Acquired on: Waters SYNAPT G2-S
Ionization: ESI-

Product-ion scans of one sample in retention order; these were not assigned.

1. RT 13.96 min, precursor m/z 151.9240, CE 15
• 87.9247 — 741
• 149.8982 — 999

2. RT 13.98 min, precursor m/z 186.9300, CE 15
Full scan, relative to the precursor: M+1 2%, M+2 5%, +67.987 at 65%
• 95.9516 — 827
• 103.9201 — 586
• 118.9392 — 551
• 168.8540 — 999

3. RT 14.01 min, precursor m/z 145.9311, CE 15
• 83.9315 — 999

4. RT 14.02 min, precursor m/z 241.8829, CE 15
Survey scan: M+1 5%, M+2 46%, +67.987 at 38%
• 89.9412 — 354
• 92.9277 — 260
• 96.9597 — 291
• 132.9077 — 156
• 146.9590 — 187
• 147.8920 — 156
• 151.8885 — 999
• 152.9162 — 250
• 153.9453 — 187
• 160.8914 — 708
• 164.8951 — 166
• 207.8559 — 288
• 207.8629 — 348
• 224.8623 — 156
• 227.8492 — 166

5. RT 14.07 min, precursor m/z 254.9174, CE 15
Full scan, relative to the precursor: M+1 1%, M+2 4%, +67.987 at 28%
• 118.9433 — 116
• 120.9388 — 127
• 122.8948 — 69
• 131.8975 — 291
• 136.9363 — 65
• 136.9414 — 60
• 138.9626 — 158
• 139.9657 — 82
• 142.9387 — 113
• 144.9374 — 82
• 147.8914 — 55
• 148.8992 — 51
• 149.9083 — 999
• 151.0038 — 51
• 151.9274 — 79
• 153.9236 — 134
• 166.9144 — 198
• 168.9173 — 51
• 186.8595 — 55
• 186.9289 — 117
• 186.9332 — 171
• 231.8698 — 134
• 238.0766 — 69
• 238.8361 — 72
• 239.8576 — 48
• 240.8256 — 58

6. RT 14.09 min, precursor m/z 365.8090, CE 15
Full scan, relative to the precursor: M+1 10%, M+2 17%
• 103.9175 — 58
• 117.9393 — 69
• 147.8823 — 42
• 147.8925 — 171
• 167.8847 — 220
• 170.8871 — 60
• 206.8910 — 40
• 227.8494 — 999
• 229.8457 — 142
• 229.8548 — 190
• 245.8589 — 393
• 246.8589 — 62
• 247.8396 — 42
• 247.8483 — 60
• 247.8603 — 86
• 248.8414 — 64
• 256.8574 — 42
• 262.8090 — 49
• 267.8110 — 116
• 267.8416 — 41
• 268.8399 — 58
• 270.8295 — 80
• 271.8306 — 40
• 287.8309 — 60
• 288.3551 — 40
• 288.8379 — 60
• 308.7166 — 84
• 322.7733 — 49
• 329.8026 — 87
• 347.7945 — 91
• 348.7971 — 116
• 352.8983 — 80
• 365.8089 — 78

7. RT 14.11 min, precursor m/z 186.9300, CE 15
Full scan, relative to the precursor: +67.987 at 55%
• 90.9945 — 574
• 95.9484 — 999
• 103.9192 — 965
• 118.9408 — 476
• 144.8912 — 451
• 145.8977 — 902
• 167.8828 — 935

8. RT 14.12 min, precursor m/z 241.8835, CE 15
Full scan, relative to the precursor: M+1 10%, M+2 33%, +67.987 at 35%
• 86.9761 — 202
• 89.9402 — 168
• 98.9550 — 225
• 101.9256 — 270
• 103.0530 — 157
• 132.9067 — 191
• 133.9319 — 200
• 147.8919 — 505
• 151.8872 — 999
• 151.8961 — 233
• 152.8942 — 427
• 163.8872 — 168
• 165.8851 — 191
• 176.9006 — 258
• 209.8717 — 550
• 222.8589 — 213
• 223.8778 — 337
• 231.0705 — 157

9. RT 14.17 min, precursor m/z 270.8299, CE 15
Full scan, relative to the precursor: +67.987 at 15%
• 103.9193 — 322
• 104.9267 — 167
• 118.9414 — 373
• 142.9410 — 167
• 152.9188 — 225
• 164.8580 — 97
• 166.8959 — 251
• 167.8807 — 302
• 169.8808 — 214
• 169.8848 — 231
• 171.8660 — 180
• 190.8608 — 135
• 192.8719 — 148
• 206.8652 — 999
• 206.8729 — 347
• 207.8696 — 335
• 208.8632 — 283
• 209.8765 — 373
• 233.8583 — 103
• 236.8266 — 148
• 238.8833 — 180
• 252.8419 — 103
• 270.8301 — 740

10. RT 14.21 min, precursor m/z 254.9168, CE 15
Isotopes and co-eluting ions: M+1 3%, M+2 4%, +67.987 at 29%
• 97.9480 — 206
• 98.9565 — 68
• 118.9422 — 999
• 131.8958 — 94
• 132.8962 — 160
• 138.9308 — 66
• 138.9629 — 80
• 142.9422 — 206
• 147.8902 — 52
• 148.0487 — 112
• 149.8978 — 77
• 149.9075 — 510
• 167.8816 — 84
• 167.9066 — 77
• 167.9195 — 105
• 174.8972 — 80
• 186.9265 — 206
• 189.0910 — 59
• 208.8750 — 91
• 231.2032 — 49
• 238.8590 — 52
• 239.8635 — 52

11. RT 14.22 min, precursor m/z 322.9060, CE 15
• 114.9339 — 134
• 118.9418 — 221
• 130.9668 — 62
• 131.8956 — 218
• 146.8860 — 59
• 148.8906 — 52
• 149.9127 — 100
• 152.9186 — 59
• 159.8928 — 81
• 167.8799 — 97
• 183.0137 — 234
• 184.0962 — 174
• 186.9281 — 121
• 187.9260 — 56
• 189.1223 — 53
• 189.8866 — 56
• 200.9807 — 53
• 204.8568 — 50
• 207.8534 — 150
• 222.8203 — 53
• 225.8721 — 234
• 227.8517 — 53
• 238.8781 — 137
• 241.2794 — 59
• 243.8385 — 84
• 245.0866 — 84
• 246.8621 — 69
• 254.8566 — 999
• 256.1437 — 59
• 268.0381 — 65
• 268.8326 — 87
• 274.1491 — 56
• 282.0988 — 56
• 287.8142 — 97
• 305.8220 — 56
• 308.8358 — 53

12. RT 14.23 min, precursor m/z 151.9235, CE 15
• 96.9594 — 829
• 135.9161 — 999
• 137.0384 — 999

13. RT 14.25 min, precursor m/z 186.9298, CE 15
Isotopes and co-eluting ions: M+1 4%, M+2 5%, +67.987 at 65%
• 96.9599 — 428
• 107.0387 — 999
• 107.0511 — 685
• 118.9454 — 657
• 166.8673 — 571

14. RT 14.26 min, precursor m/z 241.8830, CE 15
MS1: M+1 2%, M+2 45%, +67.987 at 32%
• 87.9263 — 999
• 96.9596 — 419
• 118.9432 — 294
• 132.9066 — 395
• 133.9317 — 271
• 146.1765 — 284
• 148.8992 — 247
• 150.9141 — 740
• 151.8888 — 308
• 152.8934 — 432
• 154.8868 — 259
• 160.8897 — 333
• 161.8934 — 493
• 164.8964 — 321
• 165.0897 — 234
• 165.8860 — 555
• 199.1082 — 234
• 205.8648 — 210
• 207.8621 — 444
• 208.8637 — 210
• 224.8654 — 308
• 225.8681 — 179
• 225.8734 — 306
• 226.8763 — 407
• 227.8442 — 801
• 227.8533 — 197

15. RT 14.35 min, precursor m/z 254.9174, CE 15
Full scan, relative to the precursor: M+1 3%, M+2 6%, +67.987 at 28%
• 87.9253 — 235
• 92.1218 — 494
• 95.9525 — 400
• 96.9601 — 329
• 117.9305 — 623
• 118.9408 — 847
• 131.9329 — 270
• 138.9639 — 611
• 142.9358 — 212
• 148.8990 — 506
• 149.9076 — 717
• 150.0179 — 176
• 151.8850 — 212
• 151.9094 — 999
• 151.9227 — 270
• 166.9067 — 576
• 178.8767 — 188
• 186.9251 — 495
• 186.9309 — 669
• 238.8627 — 458

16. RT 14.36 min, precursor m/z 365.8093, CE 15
• 103.9184 — 94
• 104.9291 — 146
• 123.9005 — 65
• 140.0726 — 107
• 140.9651 — 50
• 147.8931 — 396
• 151.8903 — 60
• 161.9254 — 76
• 164.8940 — 68
• 165.9017 — 177
• 167.8775 — 86
• 167.8831 — 403
• 174.9580 — 60
• 185.8961 — 120
• 207.8927 — 70
• 227.8491 — 999
• 228.2160 — 52
• 228.8441 — 155
• 245.8539 — 271
• 245.8597 — 989
• 247.8392 — 100
• 247.8523 — 86
• 247.8585 — 108
• 248.8615 — 68
• 261.2627 — 91
• 263.8586 — 83
• 269.8393 — 83
• 270.8268 — 162
• 274.8044 — 86
• 287.8268 — 177
• 288.8426 — 63
• 310.8080 — 60
• 316.2824 — 99
• 321.7715 — 50
• 347.7976 — 537
• 349.7991 — 133

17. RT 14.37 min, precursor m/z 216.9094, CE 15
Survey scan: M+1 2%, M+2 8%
• 96.9614 — 999
• 97.1510 — 123
• 98.9565 — 162
• 108.0442 — 146

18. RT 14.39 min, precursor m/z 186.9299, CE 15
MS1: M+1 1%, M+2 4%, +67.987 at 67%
• 96.9553 — 358
• 102.1106 — 462
• 118.9407 — 999
• 119.0385 — 292
• 126.8361 — 895
• 161.8936 — 239

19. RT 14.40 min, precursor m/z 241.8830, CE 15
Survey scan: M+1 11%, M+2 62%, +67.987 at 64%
• 76.9685 — 449
• 89.9384 — 306
• 89.9418 — 314
• 96.9608 — 279
• 99.9241 — 425
• 117.9355 — 194
• 132.8978 — 179
• 132.9072 — 999
• 143.9063 — 291
• 147.8918 — 486
• 150.8992 — 243
• 151.8899 — 182
• 151.9214 — 389
• 152.1329 — 241
• 152.8934 — 619
• 161.8977 — 571
• 162.8993 — 291
• 165.0507 — 340
• 170.0297 — 182
• 224.8657 — 255
• 227.8478 — 267

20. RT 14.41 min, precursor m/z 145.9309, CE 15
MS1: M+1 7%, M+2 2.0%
• 107.1213 — 999

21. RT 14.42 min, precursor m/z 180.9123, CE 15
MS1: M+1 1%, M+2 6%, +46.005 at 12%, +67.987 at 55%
• 135.9144 — 999
• 136.9210 — 586
• 137.9133 — 288
• 147.8894 — 149
• 147.8936 — 484
• 165.8984 — 413

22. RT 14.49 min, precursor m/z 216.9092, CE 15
• 96.9579 — 231
• 96.9617 — 999
• 106.0426 — 293
• 128.9903 — 164
• 137.9350 — 223
• 172.1555 — 515

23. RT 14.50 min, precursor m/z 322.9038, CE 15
• 89.9418 — 64
• 96.9606 — 81
• 102.9508 — 47
• 108.0494 — 54
• 112.9854 — 69
• 112.9896 — 98
• 118.9419 — 212
• 119.0482 — 94
• 120.9389 — 98
• 137.0752 — 67
• 142.9426 — 128
• 151.9245 — 64
• 167.8855 — 74
• 183.0132 — 64
• 186.9279 — 939
• 207.8588 — 161
• 225.8618 — 58
• 225.8664 — 144
• 225.8738 — 104
• 243.8392 — 54
• 243.8809 — 198
• 245.8555 — 71
• 245.8756 — 94
• 246.8552 — 94
• 254.8558 — 999
• 256.8539 — 182
• 260.8685 — 54
• 263.2641 — 57
• 268.8396 — 98
• 285.8219 — 118
• 288.8139 — 64

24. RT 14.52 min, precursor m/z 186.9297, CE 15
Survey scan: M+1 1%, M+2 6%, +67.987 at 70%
• 63.4769 — 999
• 83.5597 — 490
• 159.8930 — 736
• 160.8942 — 335
• 162.8952 — 736

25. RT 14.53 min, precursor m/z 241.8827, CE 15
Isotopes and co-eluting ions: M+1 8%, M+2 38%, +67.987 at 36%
• 78.9586 — 469
• 102.9719 — 199
• 117.9340 — 209
• 130.9655 — 219
• 132.9041 — 179
• 145.8901 — 140
• 149.9006 — 219
• 151.8902 — 999
• 160.1951 — 239
• 160.8925 — 299
• 179.8842 — 229
• 207.8577 — 239
• 208.8589 — 291
• 208.8655 — 263
• 222.8582 — 209
• 224.8580 — 189
• 224.8665 — 340
• 224.8784 — 150
• 225.8705 — 239

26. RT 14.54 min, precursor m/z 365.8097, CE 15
• 100.9323 — 51
• 147.8920 — 320
• 148.1706 — 45
• 165.8972 — 42
• 168.8837 — 49
• 168.8917 — 54
• 225.8556 — 63
• 227.8492 — 999
• 228.8507 — 78
• 229.8446 — 112
• 229.8544 — 58
• 230.9555 — 76
• 245.8586 — 477
• 246.8609 — 103
• 267.8369 — 42
• 267.8441 — 80
• 280.8417 — 49
• 287.7997 — 54
• 287.8352 — 306
• 288.0261 — 72
• 301.1653 — 61
• 302.7826 — 52
• 347.8019 — 238
• 348.8017 — 56

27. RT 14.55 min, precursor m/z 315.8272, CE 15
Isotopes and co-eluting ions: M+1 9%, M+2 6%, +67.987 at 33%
• 123.0310 — 93
• 136.9226 — 351
• 137.1156 — 66
• 150.9033 — 120
• 152.9189 — 186
• 167.8824 — 865
• 169.8768 — 123
• 170.8849 — 57
• 178.9126 — 90
• 180.9130 — 987
• 200.9888 — 78
• 206.8651 — 211
• 206.8694 — 224
• 207.8755 — 72
• 208.8745 — 87
• 209.8809 — 72
• 210.8821 — 84
• 218.8588 — 63
• 219.8626 — 87
• 220.8523 — 72
• 220.9454 — 63
• 221.8297 — 60
• 226.8432 — 60
• 226.8749 — 59
• 228.8805 — 78
• 234.8282 — 57
• 241.8047 — 60
• 247.1278 — 126
• 247.8392 — 999
• 248.8376 — 99
• 249.8385 — 63
• 254.8379 — 87
• 260.8717 — 153
• 270.8302 — 794
• 272.8267 — 63
• 300.7881 — 60

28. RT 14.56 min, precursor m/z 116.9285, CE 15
• 99.9264 — 704
• 100.9247 — 908
• 101.9231 — 999
• 116.9264 — 318

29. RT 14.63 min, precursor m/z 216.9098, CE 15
• 96.9616 — 999
• 120.0561 — 210
• 122.0243 — 220
• 170.8814 — 250

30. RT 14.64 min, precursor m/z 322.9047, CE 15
• 97.9479 — 43
• 117.0553 — 68
• 118.9408 — 89
• 144.8687 — 45
• 146.8806 — 41
• 150.0130 — 134
• 183.0136 — 121
• 186.8565 — 70
• 186.9283 — 271
• 192.8914 — 66
• 205.8791 — 98
• 207.8584 — 58
• 214.8795 — 79
• 225.8711 — 89
• 227.8496 — 43
• 231.8634 — 57
• 232.8765 — 68
• 251.8733 — 45
• 254.8580 — 999
• 255.2744 — 55
• 255.8601 — 74
• 256.8517 — 79
• 276.8484 — 72
• 278.8183 — 49
• 285.8361 — 55
• 287.8212 — 117
• 304.8549 — 58
• 305.8258 — 45
